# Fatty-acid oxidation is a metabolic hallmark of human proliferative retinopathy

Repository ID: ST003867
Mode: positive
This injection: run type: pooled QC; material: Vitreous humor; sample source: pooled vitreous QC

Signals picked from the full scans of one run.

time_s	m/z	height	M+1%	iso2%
567	156.077	3.4e5	-	-
567	133.097	1.3e6	5	-
567	129.103	4.3e5	-	-
567	117.074	1.5e5	-	-
568	158.118	1.3e6	8	-
569	253.048	1.4e5	-	-
569	215.140	1.3e5	-	-
569	209.035	8.7e4	-	-
569	129.103	1.4e6	5	-
569	72.081	5.2e5	-	-
569	231.066	3.6e5	-	-
569	347.139	2.8e5	18	22
569	359.165	1.6e5	-	-
569	247.038	1.5e5	-	-
569	207.051	1.5e5	-	-
569	101.108	1.2e5	-	-
569	521.236	1.0e5	-	-
569	112.076	8.1e4	-	-
570	191.077	1.2e6	5	-
570	331.166	2.4e5	15	-
570	86.097	2.2e5	-	-
570	132.077	1.4e5	-	-
570	226.087	1.3e5	-	-
570	369.121	1.3e5	-	-
570	214.084	9.1e4	-	-
570	242.059	1.7e5	-	-
570	353.148	1.5e5	-	-
570	131.084	8.5e4	-	-
571	189.135	8.1e5	8	-
571	89.107	9.7e4	-	-
571	72.081	8.1e5	4	-
571	269.020	1.5e5	-	-
571	204.135	8.2e4	-	-
572	226.117	9.2e4	-	-
573	84.960	6.4e5	-	-
575	184.986	4.9e5	7	-
576	214.085	9.8e4	-	-
576	166.087	4.5e5	8	-
577	217.108	6.9e5	-	-
577	143.959	2.1e5	-	-
579	191.139	2.0e5	-	-
579	214.085	1.2e5	-	-
579	203.140	8.0e4	-	-
579	149.024	8.6e5	-	-
579	110.072	7.7e5	5	-
580	178.059	7.6e5	-	-
580	214.095	1.0e5	-	-
580	118.065	6.9e5	-	-
580	240.030	9.1e4	-	-
581	200.041	2.1e5	-	-
582	259.026	9.4e4	-	-
583	144.982	1.6e6	-	-
587	160.145	8.3e4	-	-
587	214.085	9.7e4	-	-
589	130.087	7.8e5	5	-
589	204.148	1.1e5	-	-
589	183.111	9.2e4	-	-
589	205.093	8.6e4	-	-
591	220.935	9.7e4	-	-
592	126.103	6.7e5	5	-
593	178.087	2.6e5	12	-
593	214.094	8.2e4	-	-
594	149.024	8.4e5	-	-
597	265.112	3.8e5	12	5
597	288.923	1.1e5	-	-
598	122.072	1.8e5	-	-
600	184.986	4.0e5	-	-
600	188.176	9.3e5	9	-
600	214.085	9.0e4	-	-
602	144.982	1.6e6	-	-
602	184.986	4.5e5	-	-
606	98.512	2.0e5	-	-
607	110.020	2.0e5	-	-
608	143.959	2.0e5	-	-
608	214.085	8.5e4	-	-
610	241.155	3.0e5	17	-
611	214.085	9.2e4	-	-
620	162.113	1.1e6	7	-
621	114.092	6.4e5	-	-
621	214.085	9.2e4	-	-
622	84.960	4.5e5	-	-
623	146.981	9.0e5	-	-
626	118.065	7.0e5	-	-
626	214.085	8.3e4	-	-
626	154.134	4.7e5	7	-
627	220.106	9.7e5	9	-
627	236.080	3.2e5	8	10
627	217.107	6.7e5	-	-
628	200.973	1.1e5	-	-
628	214.085	8.8e4	-	-
630	214.096	1.1e5	-	-
631	104.107	1.5e6	5	-
631	280.093	1.5e6	10	-
631	296.067	1.7e5	-	-
631	113.108	2.1e5	-	-
632	125.987	1.6e6	-	-
633	125.987	1.5e6	-	-
634	184.986	3.6e5	-	-
637	125.987	1.6e6	-	-
638	144.982	1.5e6	-	-
